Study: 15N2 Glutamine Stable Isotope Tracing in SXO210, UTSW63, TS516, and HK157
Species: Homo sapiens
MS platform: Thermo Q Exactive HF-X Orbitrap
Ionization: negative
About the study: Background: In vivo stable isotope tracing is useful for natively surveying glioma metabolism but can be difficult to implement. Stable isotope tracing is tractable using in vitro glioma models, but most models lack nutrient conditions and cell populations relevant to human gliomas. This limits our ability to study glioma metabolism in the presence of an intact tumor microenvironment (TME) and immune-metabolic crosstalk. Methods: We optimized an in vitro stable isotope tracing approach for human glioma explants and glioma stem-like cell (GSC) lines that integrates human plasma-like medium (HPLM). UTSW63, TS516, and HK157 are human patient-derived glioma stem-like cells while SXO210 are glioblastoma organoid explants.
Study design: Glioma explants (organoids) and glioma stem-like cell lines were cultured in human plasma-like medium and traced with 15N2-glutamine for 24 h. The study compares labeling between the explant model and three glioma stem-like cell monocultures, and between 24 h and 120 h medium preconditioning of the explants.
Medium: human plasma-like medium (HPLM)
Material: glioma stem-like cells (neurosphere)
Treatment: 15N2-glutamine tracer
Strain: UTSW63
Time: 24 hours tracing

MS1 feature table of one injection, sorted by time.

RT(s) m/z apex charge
928 140.046 7.3e4 -
928 80.917 7.2e4 -
928 152.046 7.0e4 -
928 150.067 6.5e4 -
928 371.065 6.4e4 -
928 346.974 5.9e4 -
928 84.028 5.4e4 -
928 184.984 4.9e4 -
928 239.128 4.5e4 -
928 112.985 4.5e4 -
928 112.040 4.5e4 -
928 238.079 4.3e4 -
928 83.039 3.9e4 -
928 77.634 3.2e4 -
928 112.051 3.2e4 -
929 168.985 5.8e5 -
929 137.003 5.6e5 -
929 98.025 3.2e5 -
929 96.969 2.3e5 -
929 75.009 1.3e5 -
929 137.035 9.5e4 -
929 123.020 6.9e4 -
929 115.051 6.9e4 -
929 127.051 6.6e4 -
929 93.009 6.2e4 -
929 164.046 6.1e4 -
929 178.062 5.5e4 -
929 127.015 4.8e4 -
929 171.067 4.4e4 -
929 133.052 4.3e4 -
929 163.100 4.3e4 -
929 300.890 4.2e4 -
929 135.045 4.0e4 -
929 110.024 3.5e4 -
929 135.031 3.4e4 -
929 313.052 3.2e4 -
929 136.019 3.1e4 -
930 384.983 4.7e5 -
930 91.030 3.7e5 -
930 134.036 2.0e5 -
